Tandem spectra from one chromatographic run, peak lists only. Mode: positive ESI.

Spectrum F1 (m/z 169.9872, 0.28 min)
83.062[18],86.084[9],87.045[14],96.067[7],109.080[10],124.088[43],151.057[9],152.023[10],152.074[14],169.986[100]

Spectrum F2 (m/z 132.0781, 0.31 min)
86.074[2],86.098[1],87.056[18],87.081[11],90.056[100],91.059[3],114.068[7],115.052[2],132.078[78]

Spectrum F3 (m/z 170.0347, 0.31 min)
94.066[16],96.073[14],109.067[19],112.038[16],124.034[19],124.085[12],134.063[29],137.042[12],152.029[16],152.075[8],170.035[100]

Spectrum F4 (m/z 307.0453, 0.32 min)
84.087[8],90.053[5],103.041[7],104.098[7],105.119[4],110.075[4],132.079[10],134.021[9],147.982[6],159.031[6],163.119[6],169.990[13],174.037[8],175.002[34],175.121[9],185.962[49],194.004[5],194.919[6],209.063[5],246.980[5],289.015[5],307.048[100]

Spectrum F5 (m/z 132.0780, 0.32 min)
86.098[2],87.056[15],87.080[9],88.059[1],90.056[100],91.061[2],114.068[4],115.050[2],116.055[1],132.078[70]

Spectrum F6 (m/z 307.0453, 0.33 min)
84.081[4],101.025[3],103.055[3],104.109[13],112.895[8],115.036[4],133.101[4],158.891[3],159.034[8],162.118[6],169.987[9],170.035[5],174.042[4],175.003[23],175.123[6],180.908[6],185.963[21],192.023[3],200.988[3],247.916[3],272.949[3],307.046[100]

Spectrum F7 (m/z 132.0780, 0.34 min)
86.070[1],86.097[3],87.056[16],87.081[9],88.089[1],90.056[100],91.059[3],114.066[7],115.052[6],132.078[75]

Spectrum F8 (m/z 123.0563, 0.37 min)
78.035[11],79.042[1],80.050[64],81.053[2],95.061[1],95.967[1],96.045[12],97.049[1],106.026[1],107.032[1],123.056[100]

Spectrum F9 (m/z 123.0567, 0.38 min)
78.035[13],80.051[73],81.052[2],96.045[19],97.049[1],105.045[1],106.029[3],123.056[100]

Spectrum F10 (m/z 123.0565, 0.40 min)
78.035[13],79.042[1],80.051[94],81.054[5],96.045[19],97.049[2],105.046[2],106.030[4],123.057[100]

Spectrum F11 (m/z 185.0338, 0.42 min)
84.083[18],86.099[54],87.995[10],98.984[46],104.037[10],105.003[8],113.965[16],123.054[13],124.058[18],125.002[100],125.084[10],126.027[18],126.095[12],127.976[11],155.119[10],156.975[33],164.983[9],166.004[10],174.985[16],176.986[11],182.991[10],185.032[11]

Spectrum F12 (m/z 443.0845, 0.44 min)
85.028[9],86.097[7],112.046[8],158.924[6],159.029[21],164.933[13],169.987[63],170.993[11],175.003[25],175.124[7],181.980[7],185.960[37],195.037[9],196.886[9],201.932[9],215.069[8],252.052[7],302.049[7],307.045[100],308.043[16],320.025[7],363.096[7]

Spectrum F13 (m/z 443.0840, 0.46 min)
95.059[13],114.891[10],138.020[11],142.951[18],148.938[14],159.029[17],164.984[10],169.988[57],171.986[12],175.002[35],178.943[17],180.906[17],181.010[15],185.963[54],196.877[20],199.990[10],200.980[11],201.941[24],206.923[11],222.998[14],294.855[15],307.047[100]

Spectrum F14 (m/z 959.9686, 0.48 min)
90.056[24],130.090[14],132.079[41],159.030[58],169.987[54],170.032[19],175.121[15],185.962[89],187.962[13],194.918[16],196.880[21],201.934[69],291.070[36],307.043[49],309.047[21],325.950[15],344.046[13],384.805[15],613.165[14],616.809[17],958.000[20],959.966[100]

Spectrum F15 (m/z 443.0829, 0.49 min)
120.081[9],121.067[9],132.081[12],137.048[39],159.024[11],169.987[24],175.005[20],175.119[15],176.906[9],185.956[16],200.002[11],208.981[12],212.020[10],232.969[10],239.977[9],245.925[9],247.048[9],269.088[9],291.066[15],307.046[100],308.051[29],313.789[9]

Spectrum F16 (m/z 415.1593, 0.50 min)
84.045[15],84.083[6],85.053[4],118.893[2],119.037[2],120.080[4],123.054[3],129.102[2],130.050[15],132.057[2],137.048[100],138.045[6],159.030[15],160.032[5],169.986[14],184.013[3],185.964[3],208.976[3],213.048[4],221.020[3],263.967[2],291.071[5]

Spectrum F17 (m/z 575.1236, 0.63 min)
94.046[6],130.053[6],136.066[6],137.046[100],137.084[6],159.030[11],170.069[6],174.050[6],175.007[10],184.078[6],199.986[6],208.977[18],226.988[8],236.039[6],269.086[9],281.991[7],293.825[7],306.946[6],307.046[52],307.090[6],308.024[8],400.941[6]

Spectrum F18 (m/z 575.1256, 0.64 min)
84.046[20],104.108[16],128.990[10],129.105[12],136.062[14],137.047[100],174.040[26],175.002[36],180.880[10],192.981[11],198.961[12],205.110[10],208.978[33],226.989[20],271.907[10],306.952[13],307.046[88],309.043[11],315.977[16],371.950[10],402.985[10],444.977[14]

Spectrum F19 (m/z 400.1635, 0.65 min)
84.045[2],86.098[3],87.058[3],90.056[19],94.042[2],95.050[1],97.028[2],110.036[6],119.035[3],132.078[33],136.066[3],137.047[100],138.050[6],170.914[1],190.968[1],208.982[4],215.957[1],226.941[3],228.952[1],244.953[2],250.985[1],269.090[2]

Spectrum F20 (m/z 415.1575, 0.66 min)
84.046[12],86.099[1],90.054[2],91.054[2],110.038[2],119.037[3],130.052[10],132.078[1],137.047[100],138.052[5],159.030[5],188.929[1],190.964[2],197.957[2],208.979[12],213.048[2],215.958[2],218.997[2],226.987[2],262.988[2],269.090[1],291.068[4]

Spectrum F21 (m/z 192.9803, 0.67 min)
79.055[14],86.953[14],90.950[20],105.000[10],106.005[10],116.964[23],118.980[13],122.072[12],123.967[11],125.963[13],132.103[21],134.975[37],136.062[23],137.048[14],144.962[14],162.955[10],164.985[59],170.916[34],175.101[18],179.994[11],188.927[100],192.978[14]

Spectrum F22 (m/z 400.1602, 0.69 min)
84.045[4],86.097[3],87.055[4],90.056[40],94.040[2],110.033[2],114.068[2],115.050[2],119.034[4],127.034[3],132.078[65],136.064[8],137.047[100],138.047[5],208.980[7],211.013[2],213.948[2],226.944[4],228.939[3],240.016[2],244.957[3],250.983[2]

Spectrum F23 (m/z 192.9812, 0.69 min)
84.959[13],86.011[11],88.970[17],90.952[13],95.052[11],96.045[11],102.948[19],106.981[18],116.964[68],118.981[18],129.011[12],134.974[32],136.065[24],136.953[17],144.960[18],146.059[16],146.970[11],148.978[11],164.986[100],170.914[44],188.926[98],192.981[18]

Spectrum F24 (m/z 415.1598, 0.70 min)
84.045[13],84.081[5],85.031[2],86.098[2],127.036[3],130.051[11],137.047[100],138.048[6],147.080[4],147.116[2],159.029[6],185.098[3],206.928[2],208.978[11],209.982[4],210.989[2],211.014[2],218.994[3],223.967[3],226.990[3],291.072[5],314.067[2]

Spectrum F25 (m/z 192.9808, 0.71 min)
74.953[17],88.870[11],88.969[24],90.948[100],100.946[28],102.948[15],106.977[17],116.964[12],123.078[11],128.968[12],134.973[28],136.064[18],141.055[12],146.976[15],158.055[12],164.986[77],170.070[13],170.913[54],178.962[11],186.930[20],188.927[79],190.910[15]

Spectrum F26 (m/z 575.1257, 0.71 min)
97.027[6],112.101[5],120.082[6],136.067[7],137.047[100],138.049[7],174.039[5],194.073[6],207.947[5],208.977[13],226.982[7],228.012[8],267.942[5],279.984[6],290.930[5],294.979[5],307.045[25],309.044[6],315.984[17],321.968[6],327.324[5],331.080[6]

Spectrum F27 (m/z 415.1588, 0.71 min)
84.045[17],84.082[4],110.036[3],119.035[4],130.051[10],137.047[100],138.049[5],147.077[2],154.983[2],159.030[10],192.985[3],197.952[2],199.996[2],208.938[2],208.977[17],209.982[2],224.966[2],226.989[5],253.974[2],291.072[3],296.051[2],313.067[2]

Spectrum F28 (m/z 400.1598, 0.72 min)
87.056[3],90.056[52],91.058[2],97.030[2],110.035[3],119.036[2],126.027[3],127.035[2],132.078[74],133.079[3],137.047[100],138.048[3],183.978[3],208.975[2],211.008[2],215.962[4],226.942[3],226.979[2],228.942[3],244.953[6],246.946[2],398.167[3]

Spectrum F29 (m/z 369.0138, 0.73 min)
84.044[3],90.950[2],119.034[2],137.047[100],138.049[4],165.970[2],179.033[2],181.965[2],183.981[2],188.917[3],190.987[2],192.982[48],193.983[6],206.983[3],208.978[26],209.980[3],210.991[6],213.948[2],226.987[7],236.972[7],254.979[3],292.996[3]

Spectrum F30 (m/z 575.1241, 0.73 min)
84.082[9],85.031[6],86.095[7],137.047[100],138.050[15],159.030[14],175.002[16],179.149[6],192.984[14],199.990[7],208.976[19],215.970[7],226.989[15],247.049[6],270.084[6],275.010[8],306.085[10],307.045[80],308.051[15],309.040[6],310.943[8],315.983[12]

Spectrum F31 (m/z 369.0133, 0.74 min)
110.036[2],125.004[2],137.047[100],138.050[9],139.967[1],144.961[1],181.965[4],183.980[2],188.929[2],190.986[4],192.982[38],193.985[5],206.979[2],208.976[23],209.981[3],210.991[5],211.993[1],226.986[5],236.970[7],239.007[2],254.986[2],271.990[2]

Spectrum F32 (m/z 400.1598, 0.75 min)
87.084[3],90.056[46],94.038[3],98.986[3],110.038[3],127.029[2],132.078[86],133.082[3],137.047[100],138.050[5],184.078[3],185.099[3],208.979[6],209.983[3],211.018[2],213.951[4],219.970[3],226.941[6],226.984[2],228.941[5],244.953[10],289.918[2]

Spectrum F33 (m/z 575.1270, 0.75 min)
91.059[5],135.068[5],136.067[6],137.046[100],174.042[9],192.981[11],208.974[13],215.965[7],219.970[7],220.013[5],226.985[14],228.942[5],258.115[5],275.008[6],276.972[5],288.906[6],306.957[5],307.046[57],308.057[6],315.981[10],327.000[6],335.004[5]

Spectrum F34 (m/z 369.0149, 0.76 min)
84.046[2],86.096[2],110.034[4],111.040[3],119.035[3],126.024[3],137.047[100],138.050[6],163.955[2],183.981[4],190.989[2],192.982[45],193.984[4],208.978[29],209.979[4],210.994[7],211.983[2],216.980[3],225.961[2],226.988[9],236.972[9],254.983[2]

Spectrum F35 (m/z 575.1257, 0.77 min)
84.045[6],97.014[5],136.068[5],137.046[100],138.049[11],174.041[9],175.004[7],188.920[5],192.981[12],197.961[5],208.979[14],226.988[12],250.982[9],251.991[8],296.919[7],307.045[53],325.008[6],327.006[6],345.017[9],400.920[5],460.788[6],472.977[6]

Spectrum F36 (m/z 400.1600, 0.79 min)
86.099[5],87.055[5],90.056[44],94.041[5],102.971[4],110.037[4],119.036[6],125.016[4],126.026[5],127.034[7],132.079[100],133.083[5],136.064[9],137.047[77],138.050[10],208.979[4],215.962[5],226.931[4],226.989[5],229.028[6],240.013[5],244.952[7]

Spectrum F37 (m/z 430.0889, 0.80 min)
110.036[2],136.065[4],137.019[2],137.047[100],165.972[2],192.982[4],199.988[4],208.976[26],209.979[3],210.984[3],224.990[2],226.986[9],243.983[2],245.003[2],250.995[3],318.003[2],325.009[2],327.003[27],328.006[3],329.001[3],345.013[16],346.017[4]

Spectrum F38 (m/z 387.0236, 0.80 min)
119.037[20],122.084[15],127.090[16],136.064[30],137.047[100],138.053[17],182.975[21],192.980[16],200.927[19],201.985[18],208.977[38],209.987[39],210.986[23],211.993[18],212.926[28],223.963[21],225.847[16],225.980[16],226.985[25],236.973[17],241.972[27],308.863[16]

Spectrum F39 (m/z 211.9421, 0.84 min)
83.067[10],84.960[33],97.060[9],99.091[10],104.956[10],108.961[23],116.972[8],120.982[9],123.984[9],128.960[12],129.976[9],145.959[8],146.959[11],148.984[11],153.957[10],170.915[39],172.992[10],180.913[14],188.928[100],193.927[9],206.937[17],211.944[48]

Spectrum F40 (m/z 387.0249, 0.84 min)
81.034[29],88.023[36],102.933[22],108.962[22],116.988[19],120.082[21],130.067[26],137.047[55],144.960[17],146.087[24],162.041[17],192.979[100],208.976[83],223.955[20],238.971[21],253.016[17],253.971[40],262.899[29],272.013[21],277.980[19],316.887[17],349.200[17]

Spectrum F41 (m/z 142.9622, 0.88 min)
74.950[13],80.050[14],81.035[13],84.961[26],86.994[13],90.948[51],92.962[18],97.007[13],97.971[15],98.063[17],100.944[39],108.962[22],113.026[13],113.964[83],114.959[13],118.943[83],126.975[18],128.941[23],131.975[51],132.983[14],136.954[100],138.989[14]

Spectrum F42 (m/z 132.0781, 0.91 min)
84.960[24],86.070[10],86.972[9],87.049[12],87.080[15],87.102[9],90.056[92],90.950[10],97.064[11],100.946[8],103.054[32],105.046[7],108.960[12],113.968[5],115.051[9],118.910[7],125.967[13],132.080[100]

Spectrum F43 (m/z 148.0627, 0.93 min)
79.000[11],79.057[16],82.066[9],84.045[100],84.080[9],85.045[14],90.904[9],90.949[11],97.949[7],100.974[10],102.951[9],103.056[19],105.047[16],114.971[9],118.941[9],121.036[9],122.060[8],123.964[9],125.003[8],126.969[7],128.953[11],130.052[11]

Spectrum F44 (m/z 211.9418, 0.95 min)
84.062[10],84.958[23],90.948[10],97.971[9],102.974[9],119.001[10],123.079[9],128.965[14],130.050[9],131.005[9],131.090[10],131.928[15],148.973[9],154.994[9],170.915[12],180.904[19],188.925[100],193.930[48],195.067[10],205.930[10],206.937[21],208.977[9]

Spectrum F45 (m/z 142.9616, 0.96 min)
74.954[34],82.006[4],84.961[47],85.948[8],88.931[8],90.948[100],97.928[13],97.971[32],100.949[11],102.971[11],104.963[9],108.960[9],109.964[10],113.966[17],114.969[8],115.977[9],118.943[93],128.942[15],131.972[30],136.957[64],137.951[7],137.994[8]

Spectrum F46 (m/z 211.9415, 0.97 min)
84.960[41],97.076[12],100.078[17],119.974[13],121.970[11],126.970[11],150.016[15],163.087[10],164.971[13],166.101[12],170.913[29],179.087[12],180.970[12],185.015[12],185.116[13],188.884[10],188.927[100],193.933[27],194.931[11],204.931[14],206.937[30],209.016[10]

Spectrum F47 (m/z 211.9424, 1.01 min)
84.960[45],90.949[11],101.965[15],113.962[14],114.982[18],120.959[13],132.964[11],133.084[11],136.992[11],150.972[16],156.971[11],166.096[12],170.915[24],175.921[11],180.908[11],183.910[11],186.090[12],188.929[100],188.986[22],193.924[19],206.935[42],211.941[28]

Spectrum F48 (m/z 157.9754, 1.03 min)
74.954[32],78.999[26],79.057[17],85.065[16],88.955[27],90.949[100],95.975[41],97.008[27],97.972[28],113.965[48],114.970[12],116.976[12],118.945[37],125.007[12],129.977[14],130.066[28],132.957[24],136.956[26],138.903[12],149.019[13],152.975[26],154.961[21]

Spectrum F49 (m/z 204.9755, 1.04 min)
74.939[14],80.049[14],81.073[12],85.028[44],86.033[15],90.948[12],91.052[13],113.968[21],116.052[14],117.073[22],118.067[100],131.063[13],131.975[16],132.081[57],133.072[16],143.074[41],144.085[33],146.063[89],148.066[14],155.059[28],186.962[19],188.074[28]

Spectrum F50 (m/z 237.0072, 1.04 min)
74.952[19],78.996[21],85.018[21],90.948[28],104.964[19],109.028[21],115.965[27],120.048[33],132.983[19],138.019[21],145.967[43],146.062[51],149.004[21],150.083[20],151.967[26],162.977[18],164.985[100],165.987[25],188.927[25],190.969[21],204.942[32],211.940[27]

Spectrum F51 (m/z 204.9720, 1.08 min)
85.028[68],90.950[24],92.939[12],98.979[19],105.048[11],115.054[19],118.066[100],118.942[22],119.068[22],130.067[18],132.085[32],132.957[16],133.017[25],143.077[22],144.082[59],146.061[56],147.066[12],159.096[17],163.115[12],176.983[11],183.927[13],188.071[52]

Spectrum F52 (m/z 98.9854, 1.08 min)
75.526[8],78.999[5],81.826[11],90.954[6],98.985[100]

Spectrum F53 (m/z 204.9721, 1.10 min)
83.050[12],85.035[9],90.949[9],91.055[18],95.019[11],107.951[12],114.949[10],115.057[18],116.060[18],117.070[12],117.943[17],118.067[100],118.943[24],128.956[18],136.955[12],142.068[32],143.075[34],144.081[21],146.063[52],185.985[9],188.070[47],189.074[9]

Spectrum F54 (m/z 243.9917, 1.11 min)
86.953[12],88.992[14],104.967[16],115.981[12],116.962[24],118.942[21],122.975[16],123.053[12],144.960[23],145.988[16],150.970[18],153.006[12],157.970[12],168.988[22],170.915[37],180.900[12],188.926[100],192.077[13],192.980[13],205.019[11],206.936[20],214.938[34]

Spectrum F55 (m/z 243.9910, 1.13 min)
90.904[14],90.949[31],97.969[13],104.967[17],108.961[12],110.912[9],113.966[16],122.975[18],124.971[9],132.984[9],137.070[12],147.035[10],149.072[15],159.972[11],162.974[11],170.916[27],176.984[11],185.985[14],188.926[100],202.963[9],206.945[11],242.156[11]

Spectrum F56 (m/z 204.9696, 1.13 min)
85.029[87],88.992[26],90.950[37],100.946[29],115.059[25],117.058[43],118.066[92],118.944[25],127.021[25],130.068[38],132.961[32],136.956[29],143.073[41],144.082[70],146.063[100],158.997[30],159.094[33],170.067[56],183.025[27],188.070[51],189.077[33],192.990[30]

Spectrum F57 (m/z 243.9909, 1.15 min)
74.952[17],79.055[18],84.082[13],98.953[15],104.963[19],108.011[12],116.963[18],122.974[41],126.965[18],131.003[21],131.977[28],134.976[33],136.953[27],142.953[21],162.969[16],170.914[48],177.984[12],179.104[13],188.929[100],190.962[20],192.979[16],206.934[17]

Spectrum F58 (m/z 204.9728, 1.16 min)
74.953[23],90.948[28],102.059[18],108.959[34],115.055[52],117.058[22],118.065[82],118.942[30],128.937[18],131.975[20],132.046[15],132.083[16],135.976[29],136.955[27],142.068[24],143.072[65],144.080[61],146.061[100],147.064[21],159.096[30],188.072[77],195.076[16]

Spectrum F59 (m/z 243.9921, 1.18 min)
84.961[18],90.052[14],97.972[16],98.984[17],104.966[17],110.026[18],118.921[13],130.964[12],131.976[13],132.041[16],135.906[17],144.957[31],160.994[13],170.917[33],188.926[100],188.972[13],190.902[14],190.964[17],206.939[23],214.944[25],233.951[16],242.158[21]

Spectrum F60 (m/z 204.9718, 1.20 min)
74.954[12],85.030[15],88.076[10],90.949[17],115.056[24],116.984[9],118.066[69],118.945[13],122.977[10],125.003[9],128.937[14],130.067[10],132.087[13],134.976[15],136.949[9],142.071[18],143.072[23],144.080[39],146.062[100],159.094[12],170.066[13],188.071[55]

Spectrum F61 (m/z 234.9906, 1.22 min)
86.952[22],88.970[15],90.948[100],90.969[15],108.961[15],113.966[17],116.965[34],120.959[23],130.969[15],133.906[21],134.976[33],139.038[19],148.990[15],164.986[64],170.913[40],174.937[16],180.908[16],184.971[15],188.926[79],206.938[41],210.979[15],211.941[29]

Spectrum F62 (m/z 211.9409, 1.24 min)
84.965[23],86.098[10],91.942[10],94.042[11],99.962[12],107.006[13],114.018[16],118.925[11],121.036[16],121.967[12],127.050[14],136.906[11],136.950[11],146.959[16],149.933[11],170.913[40],180.911[13],188.927[100],192.963[11],193.930[23],206.933[21],211.943[41]

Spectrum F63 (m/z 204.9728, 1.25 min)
74.954[16],85.030[33],90.948[19],95.050[13],98.096[12],118.067[100],118.945[20],130.064[24],132.083[27],132.966[14],134.974[15],136.955[18],142.068[27],143.075[44],144.063[11],144.082[28],146.061[99],155.067[12],158.977[17],159.095[23],170.060[26],188.075[41]

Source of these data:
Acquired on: maXis
Run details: run type: pooled QC
Study: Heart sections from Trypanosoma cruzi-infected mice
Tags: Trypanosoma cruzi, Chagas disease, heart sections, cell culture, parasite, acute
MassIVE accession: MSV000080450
